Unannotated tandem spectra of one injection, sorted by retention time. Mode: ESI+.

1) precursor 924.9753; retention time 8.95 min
M/Z          Int.
923.2410     5
923.0065     39
922.0135     100
849.7392     6
790.9839     6
790.1165     6
789.9919     12
787.0479     5
677.9853     8
352.1849     6

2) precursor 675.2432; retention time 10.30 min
M/Z          Int.
660.2419     61
657.2472     66
647.2430     52
646.2326     49
645.2341     81
644.2434     100
643.2357     63
616.2085     42
556.2051     79
555.1874     56

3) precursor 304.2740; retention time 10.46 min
M/Z          Int.
302.2690     34
299.9190     33
281.9289     31
269.7963     31
263.9051     93
226.9285     36
226.8955     31
173.1026     30
122.0826     100
118.0828     41

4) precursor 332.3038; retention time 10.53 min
M/Z          Int.
315.3023     97
309.2036     78
303.8893     86
270.2772     100
242.0038     90
235.8935     97
199.1441     90
184.0438     79
156.9004     66
126.0736     66

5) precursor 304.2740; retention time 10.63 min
M/Z          Int.
284.9944     8
263.9100     8
257.2656     16
256.2636     100
229.7919     9
212.2319     8
141.0163     8
122.0823     14
118.0853     12
85.0346      8

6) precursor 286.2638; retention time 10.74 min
M/Z          Int.
279.2943     4
269.2682     26
268.2626     100
243.0672     4
233.7677     4
187.0261     4
178.1221     4
155.1255     4
114.8928     4
100.0755     6

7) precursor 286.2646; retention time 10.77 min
M/Z          Int.
270.2706     8
269.2683     23
268.2627     100
265.0880     9
237.1026     6
141.9593     8
101.0811     6
100.8991     6
100.0757     6
69.0810      6

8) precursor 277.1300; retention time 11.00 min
M/Z          Int.
257.2607     37
257.0759     68
253.0069     53
213.9184     100
209.2058     45
195.9144     63
194.9366     60
183.9370     41
181.0294     37
167.9178     48

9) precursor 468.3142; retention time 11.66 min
M/Z          Int.
450.7125     20
450.3221     22
399.9851     21
376.1871     19
339.3019     19
237.1588     32
236.1449     100
144.1009     20
128.9368     19
107.0850     19

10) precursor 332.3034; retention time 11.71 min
M/Z          Int.
330.2434     33
292.3321     23
285.2977     53
284.2968     100
256.2690     24
217.0711     31
213.1971     29
202.8942     24
149.0210     24
145.9680     25

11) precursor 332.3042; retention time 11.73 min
M/Z          Int.
314.3017     31
285.2923     38
284.2921     100
283.9867     26
279.7062     25
269.0020     24
267.1444     27
165.9013     25
135.8989     24
118.0826     25

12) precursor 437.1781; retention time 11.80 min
M/Z          Int.
414.7713     100
393.1903     92
392.8273     100
357.1578     94
355.3095     98
314.8069     87
292.9957     92
222.0788     89
189.9384     100
95.9994      89

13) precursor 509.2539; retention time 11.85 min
M/Z          Int.
507.2409     100
506.2610     58
462.8824     64
461.0343     54
419.8094     54
418.4973     54
412.1694     60
338.3123     64
233.1772     86
203.0274     58

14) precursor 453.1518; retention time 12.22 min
M/Z          Int.
451.3161     45
426.7871     48
421.2704     49
411.4946     42
371.3954     64
366.9020     41
350.7136     44
280.9458     48
239.1560     100
173.1939     56

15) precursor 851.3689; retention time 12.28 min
M/Z          Int.
808.9972     3
439.2979     3
439.1859     11
438.1935     28
437.1933     100
437.0962     4
436.2643     3
398.7320     3
321.2249     5
192.0431     3

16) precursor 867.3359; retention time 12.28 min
M/Z          Int.
455.1700     21
454.1704     45
453.4504     4
453.1675     100
453.0890     5
445.0930     4
437.1976     5
361.1720     5
329.0740     4
118.9712     4

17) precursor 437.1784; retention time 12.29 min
M/Z          Int.
422.3755     56
421.2473     50
391.7722     53
353.0184     55
332.8694     54
331.0670     70
316.6861     67
304.1137     57
303.1224     100
295.8280     51

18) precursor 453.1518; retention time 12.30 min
M/Z          Int.
434.3216     86
432.3453     92
423.2596     100
407.7938     92
390.0761     86
387.7680     82
248.9142     78
247.0180     82
184.1223     86
70.9799      82

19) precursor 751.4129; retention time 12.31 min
M/Z          Int.
439.2042     10
438.1907     22
437.1932     34
435.1101     6
339.2410     6
338.2371     16
337.2359     100
181.0214     5
123.8310     6
61.0555      5

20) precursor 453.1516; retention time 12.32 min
M/Z          Int.
451.2789     94
451.0548     71
409.7772     77
393.1992     100
366.0911     73
299.0268     77
267.1188     71
261.9328     69

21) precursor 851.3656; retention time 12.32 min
M/Z          Int.
807.9944     2
440.2037     4
439.1982     11
439.0067     2
438.1949     21
437.1927     100
299.2127     2

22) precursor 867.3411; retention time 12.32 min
M/Z          Int.
456.1913     6
456.1676     4
455.1694     18
454.2690     4
454.1713     33
453.1682     100
449.1082     4
438.2028     6
437.2002     7
342.7902     4

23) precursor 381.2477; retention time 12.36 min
M/Z          Int.
366.4489     52
347.9834     57
332.8396     49
296.7764     49
288.2627     50
287.8641     50
173.0775     54
171.0646     100
162.9333     50
83.0674      50

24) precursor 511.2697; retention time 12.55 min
M/Z          Int.
508.2913     88
477.9172     98
441.4589     84
431.8058     82
409.7924     74
312.9450     98
297.8433     100
252.8667     77
215.1251     93
209.1360     84

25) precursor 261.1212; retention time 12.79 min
M/Z          Int.
259.1677     100
235.8743     56
235.1267     45
229.0924     63
220.0934     53
217.1534     44
212.0538     50
201.0727     45
159.9241     59
137.1340     47

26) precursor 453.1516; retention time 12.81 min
M/Z          Int.
451.1600     87
431.8642     96
401.3153     84
374.8251     87
351.7584     76
315.1605     78
239.0278     76
189.1440     100
176.9866     93
164.0046     82

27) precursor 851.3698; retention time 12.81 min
M/Z          Int.
768.2800     3
439.1978     12
438.1974     32
437.1927     100
402.4246     3
401.4868     3
367.9248     4
303.1086     3
222.2155     3
189.8426     3

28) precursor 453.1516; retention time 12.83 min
M/Z          Int.
450.2139     76
412.9946     58
371.3156     76
365.0293     82
321.8888     87
292.8669     100
249.1526     56
238.1426     61
175.0854     60
173.1052     60

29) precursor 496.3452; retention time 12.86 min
M/Z          Int.
479.3643     12
478.3509     15
357.0265     6
339.7452     6
261.1664     7
237.1527     15
236.1500     100
162.1132     7
95.9001      6
87.9125      7

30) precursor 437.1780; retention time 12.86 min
M/Z          Int.
435.3041     100
434.2831     85
421.3674     85
410.8329     96
371.0620     81
364.3903     91
260.8384     81
254.7378     85
184.8788     81
81.8942      89

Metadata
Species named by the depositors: Microbial and fungal isolates from lichen
Acquired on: maXis
Sample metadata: material: agar culture extract
Dataset: Lichen isolates
Repository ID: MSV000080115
